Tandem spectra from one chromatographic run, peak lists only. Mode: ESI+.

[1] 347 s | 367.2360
77.041 ... 20; 81.072 ... 12; 91.058 ... 100; 93.075 ... 19; 95.092 ... 21; 103.059 ... 50; 105.071 ... 23; 117.076 ... 22; 119.053 ... 69; 123.045 ... 20; 129.073 ... 25; 141.065 ... 14; 145.109 ... 20; 153.076 ... 13; 165.076 ... 14; 165.128 ... 12; 180.101 ... 14; 181.105 ... 13; 194.110 ... 17; 197.066 ... 17; 287.859 ... 13; 292.827 ... 28

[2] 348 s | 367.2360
77.042 ... 12; 81.037 ... 12; 91.059 ... 100; 95.052 ... 41; 95.089 ... 33; 103.057 ... 79; 109.069 ... 17; 117.074 ... 33; 119.041 ... 15; 119.055 ... 92; 123.050 ... 31; 129.073 ... 20; 131.091 ... 18; 137.059 ... 22; 143.088 ... 11; 145.105 ... 42; 151.057 ... 15; 167.087 ... 13; 168.096 ... 11; 185.102 ... 13; 287.857 ... 23; 289.859 ... 13

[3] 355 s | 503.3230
95.091 ... 5; 119.086 ... 5; 124.045 ... 5; 137.073 ... 100; 140.058 ... 8; 147.057 ... 10; 152.039 ... 5; 157.104 ... 5; 163.116 ... 7; 192.976 ... 7; 204.053 ... 5; 221.112 ... 7; 268.251 ... 5; 289.142 ... 5; 332.927 ... 8; 362.272 ... 5; 425.811 ... 10; 428.792 ... 5; 461.123 ... 5; 483.313 ... 6; 484.683 ... 5; 503.327 ... 7

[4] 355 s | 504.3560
105.078 ... 3; 134.036 ... 2; 137.074 ... 49; 138.078 ... 4; 152.034 ... 2; 191.080 ... 6; 197.109 ... 2; 201.952 ... 2; 211.067 ... 2; 230.101 ... 3; 248.104 ... 5; 249.093 ... 4; 256.750 ... 2; 266.114 ... 3; 362.281 ... 3; 391.280 ... 3; 427.708 ... 2; 428.802 ... 7; 444.125 ... 2; 485.315 ... 2; 495.798 ... 3; 504.351 ... 100

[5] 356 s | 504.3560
93.075 ... 1; 94.076 ... 1; 95.087 ... 2; 123.120 ... 2; 124.041 ... 1; 137.075 ... 45; 138.074 ... 3; 147.056 ... 3; 147.853 ... 2; 173.098 ... 1; 243.156 ... 3; 245.110 ... 3; 249.090 ... 3; 268.166 ... 2; 357.299 ... 2; 390.265 ... 3; 399.846 ... 2; 407.307 ... 2; 407.787 ... 2; 425.798 ... 3; 486.350 ... 5; 504.353 ... 100

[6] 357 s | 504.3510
86.100 ... 1; 109.071 ... 1; 137.074 ... 51; 137.848 ... 2; 138.065 ... 2; 147.053 ... 4; 152.044 ... 1; 192.092 ... 1; 204.101 ... 2; 248.107 ... 4; 277.112 ... 1; 362.272 ... 5; 376.078 ... 1; 379.225 ... 2; 390.277 ... 3; 408.776 ... 2; 409.796 ... 1; 448.320 ... 2; 486.334 ... 7; 487.317 ... 1; 487.347 ... 5; 504.357 ... 100

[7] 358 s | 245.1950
71.071 ... 11; 120.956 ... 6; 124.090 ... 100; 125.085 ... 5; 127.118 ... 12; 132.906 ... 9; 135.086 ... 11; 149.098 ... 5; 150.069 ... 5; 189.036 ... 7

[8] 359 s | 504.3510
117.078 ... 2; 121.102 ... 3; 137.076 ... 60; 137.132 ... 2; 137.173 ... 3; 138.078 ... 6; 152.037 ... 1; 153.020 ... 3; 156.026 ... 2; 177.132 ... 3; 214.142 ... 2; 215.114 ... 2; 240.242 ... 2; 249.169 ... 2; 334.926 ... 2; 347.829 ... 2; 362.262 ... 2; 390.269 ... 4; 390.293 ... 2; 407.299 ... 4; 469.246 ... 2; 504.352 ... 100

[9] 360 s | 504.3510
68.994 ... 9; 79.060 ... 12; 88.081 ... 6; 102.060 ... 7; 134.014 ... 6; 137.073 ... 100; 138.086 ... 12; 149.092 ... 8; 157.113 ... 6; 185.137 ... 8; 244.782 ... 6; 248.113 ... 8; 249.089 ... 6; 281.047 ... 7; 285.222 ... 6; 288.706 ... 6; 329.261 ... 6; 361.212 ... 13; 362.264 ... 6; 407.775 ... 6; 485.375 ... 9; 486.353 ... 13

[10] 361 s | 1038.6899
86.097 ... 75; 185.168 ... 37; 199.195 ... 30; 201.128 ... 54; 213.164 ... 29; 227.181 ... 66; 229.125 ... 40; 245.197 ... 48; 283.170 ... 43; 311.201 ... 46; 325.174 ... 56; 336.225 ... 78; 342.224 ... 70; 354.232 ... 100; 395.272 ... 42; 396.258 ... 44; 441.283 ... 38; 450.320 ... 47; 467.316 ... 51; 546.368 ... 34; 685.472 ... 44; 907.634 ... 38

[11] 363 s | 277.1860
91.058 ... 24; 107.057 ... 17; 129.070 ... 29; 131.092 ... 20; 132.908 ... 27; 133.914 ... 51; 144.097 ... 14; 149.913 ... 100; 150.919 ... 25; 151.927 ... 25; 163.082 ... 12; 167.925 ... 25; 172.921 ... 10; 173.058 ... 10; 179.116 ... 62; 180.105 ... 12; 180.928 ... 9; 198.936 ... 19; 201.057 ... 9; 219.140 ... 32; 220.848 ... 10; 235.178 ... 62

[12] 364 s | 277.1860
91.058 ... 14; 117.074 ... 7; 119.090 ... 24; 123.047 ... 12; 131.089 ... 18; 132.910 ... 39; 133.917 ... 33; 135.086 ... 8; 135.926 ... 9; 149.913 ... 42; 150.913 ... 11; 150.922 ... 27; 151.927 ... 17; 159.085 ... 36; 163.080 ... 8; 167.923 ... 16; 169.937 ... 12; 179.112 ... 33; 180.114 ... 25; 217.162 ... 11; 218.924 ... 13; 235.176 ... 100

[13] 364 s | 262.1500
107.070 ... 5; 117.073 ... 3; 118.065 ... 3; 128.062 ... 5; 132.911 ... 4; 133.019 ... 7; 134.923 ... 4; 144.086 ... 7; 147.073 ... 7; 172.083 ... 8; 186.098 ... 18; 187.105 ... 18; 193.107 ... 5; 202.130 ... 7; 203.138 ... 27; 205.073 ... 18; 206.090 ... 7; 232.109 ... 18; 246.119 ... 100; 247.131 ... 28; 248.138 ... 15; 262.152 ... 31

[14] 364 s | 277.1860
105.075 ... 8; 115.058 ... 14; 116.066 ... 10; 117.070 ... 8; 123.048 ... 11; 131.093 ... 11; 132.908 ... 15; 133.916 ... 29; 149.912 ... 20; 150.921 ... 28; 157.107 ... 12; 158.082 ... 10; 159.085 ... 11; 159.115 ... 8; 161.108 ... 8; 163.084 ... 9; 179.113 ... 100; 195.917 ... 15; 198.941 ... 12; 201.056 ... 8; 235.175 ... 56; 236.180 ... 9

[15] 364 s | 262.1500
77.044 ... 4; 144.083 ... 3; 145.071 ... 7; 145.091 ... 3; 146.065 ... 5; 146.103 ... 4; 172.081 ... 6; 173.093 ... 6; 186.094 ... 15; 187.104 ... 26; 189.113 ... 3; 202.125 ... 6; 203.138 ... 21; 204.138 ... 3; 205.079 ... 3; 206.092 ... 7; 219.120 ... 3; 232.102 ... 36; 246.121 ... 100; 247.123 ... 61; 248.123 ... 6; 262.151 ... 32

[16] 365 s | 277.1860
95.051 ... 5; 117.074 ... 9; 123.049 ... 12; 128.068 ... 5; 129.073 ... 13; 131.090 ... 7; 132.911 ... 40; 133.918 ... 39; 142.089 ... 6; 149.914 ... 25; 150.931 ... 6; 151.928 ... 11; 163.086 ... 11; 167.924 ... 13; 168.930 ... 10; 173.046 ... 6; 179.114 ... 100; 195.115 ... 9; 201.046 ... 27; 218.925 ... 10; 235.177 ... 93; 236.183 ... 18

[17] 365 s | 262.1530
104.061 ... 9; 130.065 ... 6; 137.092 ... 4; 145.070 ... 7; 146.064 ... 6; 146.100 ... 8; 148.072 ... 4; 157.105 ... 3; 162.107 ... 3; 173.091 ... 4; 186.098 ... 13; 187.105 ... 17; 188.114 ... 3; 202.131 ... 8; 203.134 ... 29; 204.134 ... 4; 232.102 ... 16; 233.109 ... 6; 246.121 ... 100; 247.126 ... 48; 248.132 ... 9; 262.150 ... 37

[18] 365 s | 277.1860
95.057 ... 7; 132.907 ... 45; 133.920 ... 29; 134.893 ... 11; 134.918 ... 8; 142.082 ... 10; 146.071 ... 16; 149.910 ... 37; 150.918 ... 28; 151.909 ... 11; 151.926 ... 23; 156.106 ... 9; 163.084 ... 10; 164.085 ... 8; 173.101 ... 7; 179.113 ... 98; 180.117 ... 12; 180.920 ... 10; 201.055 ... 15; 219.147 ... 7; 233.178 ... 9; 235.179 ... 100

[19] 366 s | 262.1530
91.061 ... 3; 133.078 ... 3; 144.090 ... 3; 146.100 ... 5; 146.112 ... 3; 147.075 ... 6; 152.119 ... 3; 160.113 ... 5; 172.081 ... 6; 186.098 ... 12; 187.106 ... 7; 188.116 ... 3; 200.111 ... 3; 202.131 ... 3; 203.137 ... 17; 205.082 ... 3; 206.091 ... 5; 232.102 ... 9; 246.119 ... 100; 246.201 ... 3; 247.128 ... 31; 262.152 ... 23

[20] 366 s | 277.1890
91.060 ... 8; 96.955 ... 9; 123.048 ... 8; 124.109 ... 6; 129.073 ... 9; 132.910 ... 30; 133.916 ... 58; 134.912 ... 12; 149.913 ... 19; 150.920 ... 43; 167.920 ... 11; 167.938 ... 8; 168.930 ... 8; 179.111 ... 100; 180.120 ... 7; 189.141 ... 8; 195.918 ... 8; 201.053 ... 16; 218.174 ... 7; 219.145 ... 7; 220.151 ... 7; 235.174 ... 64

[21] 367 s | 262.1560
119.089 ... 8; 129.072 ... 8; 133.905 ... 5; 145.093 ... 8; 146.063 ... 9; 146.100 ... 7; 147.077 ... 8; 160.116 ... 7; 173.085 ... 34; 186.098 ... 16; 187.101 ... 9; 188.116 ... 8; 193.108 ... 6; 202.127 ... 19; 203.127 ... 15; 206.933 ... 7; 228.110 ... 5; 230.258 ... 8; 232.105 ... 21; 246.120 ... 100; 247.130 ... 61; 248.134 ... 16

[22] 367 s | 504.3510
84.045 ... 2; 88.027 ... 3; 137.074 ... 80; 138.074 ... 5; 152.032 ... 5; 179.091 ... 3; 187.090 ... 3; 191.091 ... 2; 195.122 ... 3; 209.129 ... 2; 225.159 ... 2; 248.109 ... 3; 266.117 ... 3; 344.818 ... 2; 359.802 ... 2; 390.271 ... 6; 391.229 ... 3; 392.271 ... 3; 400.085 ... 2; 463.324 ... 2; 486.351 ... 10; 504.351 ... 100

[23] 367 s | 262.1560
95.087 ... 5; 130.066 ... 7; 133.014 ... 7; 134.016 ... 3; 144.082 ... 4; 145.092 ... 9; 147.087 ... 4; 155.087 ... 3; 161.122 ... 5; 174.096 ... 4; 186.094 ... 17; 187.104 ... 19; 202.110 ... 3; 202.130 ... 7; 203.140 ... 8; 204.141 ... 7; 217.065 ... 9; 232.104 ... 10; 233.109 ... 4; 246.121 ... 100; 247.130 ... 23; 262.159 ... 31

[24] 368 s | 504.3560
125.023 ... 3; 137.073 ... 100; 169.110 ... 5; 196.018 ... 4; 248.108 ... 6; 254.920 ... 5; 257.222 ... 3; 259.157 ... 3; 323.374 ... 4; 362.282 ... 5; 377.110 ... 3; 390.266 ... 5; 391.290 ... 4; 392.963 ... 4; 401.253 ... 4; 407.297 ... 5; 408.810 ... 4; 460.331 ... 11; 461.379 ... 3; 481.168 ... 3; 486.331 ... 7; 487.356 ... 4

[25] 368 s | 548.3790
134.105 ... 1; 137.073 ... 28; 167.082 ... 3; 169.995 ... 1; 246.127 ... 3; 248.099 ... 2; 251.245 ... 2; 290.125 ... 9; 291.115 ... 1; 308.129 ... 28; 309.123 ... 3; 322.145 ... 6; 323.148 ... 2; 404.119 ... 1; 406.310 ... 3; 409.255 ... 2; 434.294 ... 4; 437.283 ... 1; 451.310 ... 3; 476.841 ... 1; 512.373 ... 1; 548.380 ... 100

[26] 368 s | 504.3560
102.062 ... 2; 119.056 ... 2; 136.064 ... 4; 136.075 ... 3; 137.074 ... 81; 138.076 ... 12; 148.995 ... 3; 195.138 ... 5; 225.172 ... 9; 232.108 ... 2; 235.167 ... 3; 240.162 ... 3; 253.155 ... 2; 260.206 ... 5; 290.261 ... 3; 359.161 ... 2; 388.106 ... 3; 391.173 ... 5; 407.308 ... 3; 486.335 ... 5; 496.187 ... 2; 504.353 ... 100

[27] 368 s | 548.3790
94.076 ... 5; 137.073 ... 36; 138.078 ... 4; 152.036 ... 1; 194.049 ... 2; 249.099 ... 2; 266.118 ... 2; 290.110 ... 5; 291.131 ... 2; 308.134 ... 11; 309.132 ... 2; 322.139 ... 1; 375.237 ... 1; 406.296 ... 4; 434.293 ... 3; 435.309 ... 1; 478.311 ... 1; 496.814 ... 3; 530.342 ... 2; 532.322 ... 1; 537.889 ... 1; 548.384 ... 100

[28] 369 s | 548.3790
137.074 ... 19; 138.081 ... 1; 147.060 ... 1; 152.030 ... 1; 191.088 ... 1; 246.127 ... 1; 248.108 ... 3; 249.090 ... 1; 266.112 ... 1; 290.117 ... 3; 308.128 ... 11; 309.134 ... 2; 322.153 ... 1; 406.305 ... 4; 407.301 ... 1; 434.308 ... 4; 435.284 ... 1; 512.336 ... 1; 513.350 ... 1; 515.236 ... 1; 530.373 ... 2; 548.377 ... 100

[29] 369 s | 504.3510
72.087 ... 4; 124.070 ... 3; 133.093 ... 3; 137.074 ... 82; 147.081 ... 3; 154.088 ... 4; 167.099 ... 3; 198.231 ... 3; 201.130 ... 4; 260.255 ... 3; 266.117 ... 15; 274.931 ... 3; 286.159 ... 3; 293.084 ... 3; 362.235 ... 3; 362.282 ... 3; 368.340 ... 19; 378.079 ... 3; 390.286 ... 3; 391.268 ... 3; 427.800 ... 5; 504.353 ... 100

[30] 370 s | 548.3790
121.068 ... 1; 137.074 ... 25; 181.006 ... 1; 194.057 ... 1; 221.102 ... 1; 275.098 ... 1; 290.119 ... 4; 290.137 ... 1; 291.118 ... 2; 291.148 ... 1; 304.142 ... 1; 308.131 ... 15; 322.160 ... 1; 339.731 ... 1; 389.167 ... 1; 406.303 ... 7; 407.323 ... 1; 423.460 ... 2; 434.292 ... 4; 435.298 ... 1; 512.357 ... 3; 548.382 ... 100

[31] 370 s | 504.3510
133.106 ... 4; 137.071 ... 95; 138.076 ... 9; 141.076 ... 7; 183.120 ... 4; 184.033 ... 13; 204.032 ... 4; 274.065 ... 4; 308.300 ... 4; 309.228 ... 5; 310.152 ... 4; 337.114 ... 7; 357.815 ... 5; 361.795 ... 5; 390.276 ... 8; 408.779 ... 5; 428.803 ... 7; 430.270 ... 7; 459.318 ... 9; 486.350 ... 22; 497.965 ... 4; 504.356 ... 100

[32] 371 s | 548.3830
105.072 ... 1; 125.017 ... 2; 137.073 ... 49; 194.045 ... 4; 222.999 ... 1; 290.118 ... 5; 291.126 ... 2; 299.165 ... 2; 299.271 ... 2; 308.129 ... 16; 322.151 ... 2; 330.177 ... 2; 335.749 ... 2; 341.321 ... 3; 354.816 ... 2; 373.281 ... 2; 406.302 ... 5; 418.143 ... 2; 434.307 ... 2; 447.274 ... 2; 505.413 ... 2; 548.381 ... 100

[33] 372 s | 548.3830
115.060 ... 1; 137.073 ... 16; 138.078 ... 6; 147.061 ... 1; 150.058 ... 1; 248.111 ... 2; 249.136 ... 2; 259.930 ... 1; 266.118 ... 1; 280.136 ... 1; 290.114 ... 8; 304.144 ... 4; 308.132 ... 10; 322.142 ... 3; 323.144 ... 1; 390.067 ... 1; 406.300 ... 3; 434.299 ... 3; 447.404 ... 1; 476.794 ... 2; 531.364 ... 3; 548.379 ... 100

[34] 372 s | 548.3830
137.074 ... 25; 138.078 ... 3; 231.126 ... 1; 249.093 ... 3; 290.122 ... 6; 295.711 ... 2; 304.147 ... 4; 304.271 ... 2; 306.135 ... 2; 308.137 ... 7; 308.993 ... 3; 309.132 ... 5; 311.129 ... 2; 321.973 ... 2; 322.145 ... 6; 404.855 ... 2; 434.293 ... 4; 435.310 ... 2; 439.255 ... 2; 510.061 ... 1; 531.350 ... 1; 548.379 ... 100

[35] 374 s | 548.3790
98.065 ... 2; 105.077 ... 3; 137.073 ... 29; 138.078 ... 9; 140.058 ... 2; 208.125 ... 2; 231.047 ... 2; 242.799 ... 2; 246.118 ... 2; 273.864 ... 2; 290.125 ... 6; 291.118 ... 2; 308.126 ... 6; 322.144 ... 3; 324.273 ... 2; 337.227 ... 2; 381.121 ... 2; 419.339 ... 2; 434.295 ... 2; 452.026 ... 2; 506.600 ... 2; 548.381 ... 100

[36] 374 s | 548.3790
137.072 ... 13; 171.118 ... 1; 215.093 ... 3; 231.048 ... 1; 247.104 ... 2; 248.110 ... 4; 253.120 ... 1; 253.144 ... 1; 266.117 ... 3; 290.127 ... 4; 308.129 ... 21; 309.144 ... 2; 322.147 ... 4; 347.160 ... 1; 406.300 ... 4; 419.173 ... 1; 434.295 ... 8; 435.304 ... 3; 473.297 ... 1; 505.347 ... 1; 512.358 ... 4; 548.379 ... 100

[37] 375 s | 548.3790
137.073 ... 41; 145.104 ... 1; 165.126 ... 1; 194.049 ... 1; 231.057 ... 2; 266.117 ... 1; 268.126 ... 2; 280.139 ... 1; 290.118 ... 4; 290.774 ... 1; 308.132 ... 12; 308.305 ... 3; 322.151 ... 4; 401.469 ... 1; 406.301 ... 4; 434.301 ... 10; 435.318 ... 2; 447.323 ... 2; 451.312 ... 2; 473.152 ... 3; 513.380 ... 1; 548.380 ... 100

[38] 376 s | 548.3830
117.020 ... 5; 137.074 ... 49; 138.077 ... 3; 152.042 ... 6; 156.964 ... 3; 159.124 ... 6; 194.049 ... 5; 211.075 ... 3; 290.120 ... 5; 291.118 ... 4; 308.125 ... 11; 323.277 ... 4; 376.076 ... 3; 394.235 ... 3; 406.295 ... 8; 434.296 ... 9; 434.317 ... 5; 435.500 ... 3; 453.361 ... 4; 466.049 ... 5; 488.366 ... 3; 548.381 ... 100

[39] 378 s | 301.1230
78.985 ... 11; 81.076 ... 15; 84.084 ... 100; 85.089 ... 22; 86.064 ... 6; 88.075 ... 8; 88.083 ... 7; 91.044 ... 8; 91.057 ... 6; 98.989 ... 24; 111.102 ... 5; 121.096 ... 7; 129.105 ... 5; 137.037 ... 6; 171.124 ... 6; 181.932 ... 5; 214.137 ... 6; 218.944 ... 10; 244.127 ... 6; 246.144 ... 6; 256.281 ... 6; 286.291 ... 6

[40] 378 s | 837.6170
69.079 ... 2; 71.092 ... 2; 81.073 ... 6; 83.091 ... 2; 84.087 ... 2; 95.091 ... 12; 97.107 ... 5; 109.107 ... 4; 111.123 ... 5; 123.120 ... 3; 129.105 ... 1; 137.138 ... 3; 156.052 ... 1; 221.243 ... 2; 239.245 ... 6; 243.231 ... 1; 299.263 ... 2; 301.134 ... 1; 313.276 ... 2; 313.294 ... 1; 537.502 ... 100; 538.502 ... 44

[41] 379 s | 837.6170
81.074 ... 4; 83.089 ... 3; 84.085 ... 5; 85.108 ... 2; 95.091 ... 11; 97.103 ... 4; 99.085 ... 2; 109.107 ... 11; 111.123 ... 2; 123.120 ... 4; 137.140 ... 3; 179.188 ... 2; 239.244 ... 5; 266.093 ... 2; 283.105 ... 3; 313.280 ... 3; 358.050 ... 2; 537.504 ... 100; 538.505 ... 31; 538.544 ... 6; 539.496 ... 8; 613.402 ... 2

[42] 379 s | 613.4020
84.085 ... 56; 103.048 ... 4; 107.092 ... 6; 111.095 ... 5; 123.120 ... 4; 129.109 ... 12; 185.127 ... 11; 197.138 ... 4; 202.129 ... 4; 221.148 ... 5; 230.121 ... 5; 255.248 ... 7; 266.084 ... 6; 267.101 ... 4; 313.285 ... 100; 314.283 ... 16; 336.657 ... 4; 337.046 ... 4; 369.189 ... 6; 517.787 ... 8; 519.775 ... 7; 597.376 ... 19

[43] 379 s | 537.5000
67.055 ... 27; 71.089 ... 46; 77.045 ... 21; 80.065 ... 14; 81.080 ... 15; 95.089 ... 100; 96.093 ... 27; 97.095 ... 26; 109.108 ... 69; 161.100 ... 15; 187.806 ... 32; 212.148 ... 13; 229.246 ... 58; 230.259 ... 18; 297.287 ... 13; 343.208 ... 14; 356.306 ... 13; 417.138 ... 16; 446.060 ... 15; 492.347 ... 14; 501.337 ... 18; 519.261 ... 31

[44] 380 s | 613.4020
71.086 ... 4; 84.086 ... 100; 85.091 ... 4; 91.007 ... 3; 94.067 ... 13; 103.047 ... 4; 109.102 ... 6; 123.121 ... 4; 129.108 ... 7; 130.103 ... 4; 193.019 ... 6; 195.127 ... 4; 284.095 ... 8; 302.133 ... 3; 313.285 ... 58; 314.280 ... 9; 316.298 ... 8; 324.204 ... 4; 393.094 ... 4; 420.183 ... 5; 586.096 ... 4; 613.401 ... 4

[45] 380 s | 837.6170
81.072 ... 2; 83.090 ... 3; 84.078 ... 2; 84.085 ... 6; 86.098 ... 2; 95.090 ... 15; 97.106 ... 2; 109.106 ... 11; 111.120 ... 7; 123.121 ... 4; 125.135 ... 2; 129.106 ... 2; 151.154 ... 2; 239.241 ... 5; 300.269 ... 3; 301.128 ... 6; 302.124 ... 2; 313.278 ... 3; 507.496 ... 4; 537.500 ... 100; 538.508 ... 35; 539.509 ... 6

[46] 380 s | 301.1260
80.977 ... 5; 84.086 ... 100; 85.083 ... 5; 88.076 ... 8; 95.070 ... 7; 98.988 ... 13; 101.026 ... 4; 101.093 ... 5; 101.106 ... 4; 106.083 ... 5; 116.070 ... 4; 146.984 ... 20; 149.060 ... 6; 151.998 ... 5; 155.017 ... 4; 163.066 ... 5; 175.072 ... 4; 186.118 ... 4; 191.101 ... 5; 201.097 ... 8

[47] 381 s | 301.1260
82.069 ... 4; 84.084 ... 100; 85.087 ... 11; 95.081 ... 6; 102.059 ... 4; 106.092 ... 4; 107.088 ... 4; 110.101 ... 4; 115.051 ... 6; 121.014 ... 4; 130.082 ... 5; 130.092 ... 5; 149.927 ... 4; 180.080 ... 4; 199.920 ... 4; 200.939 ... 4; 209.884 ... 13; 212.247 ... 4; 218.885 ... 4; 227.899 ... 4; 240.096 ... 4; 258.092 ... 4

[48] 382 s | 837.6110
55.061 ... 2; 71.090 ... 2; 81.072 ... 8; 84.084 ... 8; 95.089 ... 13; 97.104 ... 3; 103.041 ... 2; 109.102 ... 8; 123.123 ... 7; 125.138 ... 5; 129.106 ... 2; 137.139 ... 6; 152.155 ... 2; 221.233 ... 2; 239.232 ... 2; 239.246 ... 5; 299.268 ... 3; 301.123 ... 10; 367.114 ... 3; 446.202 ... 2; 537.499 ... 100; 538.503 ... 37

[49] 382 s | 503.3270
91.061 ... 7; 105.075 ... 6; 120.977 ... 6; 121.119 ... 7; 147.126 ... 5; 165.135 ... 5; 235.097 ... 5; 239.158 ... 5; 240.018 ... 8; 249.973 ... 5; 327.005 ... 9; 332.057 ... 7; 334.244 ... 6; 344.018 ... 13; 379.221 ... 7; 402.088 ... 5; 407.802 ... 8; 444.815 ... 5; 445.807 ... 5; 456.336 ... 5; 485.295 ... 5; 503.327 ... 100

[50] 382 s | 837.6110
67.061 ... 2; 81.074 ... 13; 83.087 ... 4; 86.106 ... 1; 95.090 ... 10; 95.107 ... 1; 96.096 ... 3; 97.108 ... 5; 109.106 ... 6; 111.119 ... 4; 123.120 ... 5; 137.137 ... 2; 143.027 ... 4; 151.152 ... 2; 239.245 ... 4; 301.131 ... 5; 363.113 ... 1; 479.296 ... 8; 496.032 ... 3; 537.503 ... 100; 538.507 ... 44; 547.479 ... 2

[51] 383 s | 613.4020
81.079 ... 11; 84.086 ... 100; 91.066 ... 10; 93.077 ... 6; 97.105 ... 6; 105.069 ... 7; 106.078 ... 9; 111.098 ... 10; 117.096 ... 7; 129.107 ... 21; 139.090 ... 6; 149.128 ... 6; 170.926 ... 6; 255.097 ... 8; 313.282 ... 85; 314.274 ... 8; 314.296 ... 13; 376.072 ... 11; 389.264 ... 7; 517.769 ... 6; 519.791 ... 6; 600.330 ... 6

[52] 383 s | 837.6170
71.089 ... 3; 81.072 ... 7; 83.090 ... 5; 84.084 ... 6; 84.091 ... 3; 95.089 ... 10; 96.097 ... 3; 97.107 ... 2; 109.106 ... 9; 123.122 ... 4; 125.136 ... 3; 129.109 ... 7; 151.166 ... 2; 239.247 ... 5; 242.115 ... 3; 313.280 ... 3; 458.888 ... 2; 537.498 ... 100; 537.809 ... 3; 538.504 ... 36; 539.501 ... 9; 786.531 ... 3

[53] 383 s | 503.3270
108.069 ... 6; 129.078 ... 7; 130.076 ... 6; 175.078 ... 7; 189.095 ... 7; 197.101 ... 6; 200.146 ... 6; 205.110 ... 7; 211.152 ... 6; 256.237 ... 35; 263.072 ... 6; 307.257 ... 7; 317.080 ... 7; 370.271 ... 7; 404.113 ... 9; 405.094 ... 6; 440.810 ... 6; 459.313 ... 11; 460.352 ... 7; 463.155 ... 6; 485.320 ... 6; 503.331 ... 100

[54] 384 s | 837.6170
81.075 ... 5; 84.082 ... 8; 95.088 ... 17; 97.107 ... 3; 111.117 ... 3; 123.125 ... 6; 129.111 ... 3; 142.172 ... 3; 151.151 ... 4; 177.100 ... 3; 239.247 ... 12; 266.085 ... 3; 283.092 ... 5; 284.108 ... 3; 301.132 ... 3; 310.013 ... 3; 378.042 ... 7; 464.007 ... 6; 497.407 ... 3; 537.499 ... 100; 538.501 ... 61; 539.507 ... 5

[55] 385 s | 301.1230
73.029 ... 7; 84.084 ... 100; 85.085 ... 6; 91.057 ... 8; 95.093 ... 10; 97.018 ... 6; 104.983 ... 6; 106.079 ... 6; 111.097 ... 12; 115.057 ... 6; 119.002 ... 13; 120.005 ... 7; 121.012 ... 11; 121.096 ... 7; 122.012 ... 14; 129.072 ... 13; 157.936 ... 7; 165.089 ... 7; 202.126 ... 6; 204.869 ... 11; 207.879 ... 7; 240.161 ... 9

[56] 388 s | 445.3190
79.057 ... 17; 81.073 ... 16; 91.059 ... 48; 95.090 ... 19; 105.073 ... 100; 119.090 ... 34; 130.077 ... 28; 131.090 ... 73; 133.101 ... 19; 143.092 ... 39; 145.104 ... 34; 156.097 ... 27; 159.126 ... 29; 169.110 ... 35; 171.121 ... 52; 181.107 ... 18; 183.122 ... 26; 185.140 ... 22; 196.130 ... 22; 221.133 ... 17; 223.154 ... 16; 235.156 ... 28

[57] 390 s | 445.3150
91.057 ... 23; 93.072 ... 38; 95.090 ... 43; 105.073 ... 84; 119.092 ... 88; 121.106 ... 32; 128.069 ... 34; 129.074 ... 24; 131.089 ... 100; 133.108 ... 43; 141.071 ... 25; 143.092 ... 28; 145.104 ... 46; 147.124 ... 23; 169.104 ... 24; 171.121 ... 25; 181.107 ... 37; 183.123 ... 29; 195.125 ... 31; 197.131 ... 50; 199.156 ... 37; 209.143 ... 33

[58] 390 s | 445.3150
91.057 ... 100; 93.074 ... 56; 95.089 ... 47; 105.076 ... 48; 107.091 ... 23; 119.091 ... 63; 129.073 ... 53; 131.090 ... 40; 133.108 ... 44; 135.119 ... 27; 143.091 ... 60; 145.104 ... 79; 155.095 ... 38; 157.105 ... 31; 181.103 ... 34; 185.139 ... 60; 195.120 ... 26; 195.205 ... 23; 197.137 ... 26; 211.154 ... 24; 223.160 ... 31; 233.138 ... 26

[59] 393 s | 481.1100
169.977 ... 6; 220.980 ... 6; 250.949 ... 8; 251.954 ... 7; 252.961 ... 5; 252.974 ... 3; 254.108 ... 3; 267.959 ... 3; 291.985 ... 5; 292.981 ... 27; 293.990 ... 14; 294.992 ... 4; 305.993 ... 22; 307.979 ... 4; 322.024 ... 4; 334.020 ... 8; 376.071 ... 100; 377.072 ... 28; 378.063 ... 8; 379.068 ... 3; 394.075 ... 4; 417.104 ... 5

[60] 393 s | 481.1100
169.981 ... 4; 222.949 ... 8; 232.002 ... 4; 250.946 ... 4; 252.964 ... 5; 253.965 ... 3; 291.974 ... 6; 292.981 ... 27; 293.990 ... 5; 294.984 ... 3; 297.061 ... 5; 305.990 ... 14; 306.994 ... 3; 320.004 ... 6; 334.026 ... 6; 359.047 ... 3; 376.069 ... 100; 377.078 ... 11; 378.069 ... 8; 389.103 ... 3; 394.088 ... 4; 417.092 ... 4
